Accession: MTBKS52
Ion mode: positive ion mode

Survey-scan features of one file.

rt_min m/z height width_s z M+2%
4.48 736.747 3.8e1 5 - -
4.48 737.421 3.6e1 4 - -
4.48 346.245 3.1e1 4 - -
4.49 484.248 3.2e1 3 - -
4.49 128.959 3.0e1 7 - -
4.50 593.162 4.0e1 4 - -
4.50 185.986 1.6e1 5 - -
4.50 112.020 1.5e1 13 - -
4.51 515.246 4.8e1 2 - -
4.52 777.090 2.3e1 3 - -
4.52 771.862 2.0e1 3 - -
4.52 654.163 3.2e1 3 - -
4.53 682.151 4.6e1 3 - -
4.53 110.023 1.2e1 16 - -
4.54 593.174 5.2e1 3 - -
4.54 594.167 2.9e1 4 - -
4.54 690.117 1.5e1 3 - -
4.54 624.139 9.1e0 4 - -
4.55 102.096 2.3e1 11 - -
4.55 637.197 2.2e1 4 - -
4.57 158.010 1.3e1 9 - -
4.58 128.955 2.9e1 4 - -
4.59 113.969 5.0e1 28 - -
4.60 100.516 9.7e0 4 - -
4.61 461.779 4.4e1 3 - -
4.62 363.149 3.4e1 3 - -
4.62 107.076 1.5e1 3 - -
4.63 163.138 5.2e1 2 - -
4.63 233.089 4.1e1 4 - -
4.63 590.119 1.0e1 2 - -
4.63 639.172 5.4e1 3 - -
4.63 612.174 1.5e1 3 - -
4.65 137.065 4.4e1 2 - -
4.65 485.184 1.6e1 3 - -
4.65 251.098 9.1e0 3 - -
4.66 324.145 4.3e1 3 - -
4.66 186.964 1.9e1 11 - -
4.68 290.001 3.1e1 2 - -
4.68 423.128 2.0e1 3 - -
4.68 313.150 4.3e1 4 - -
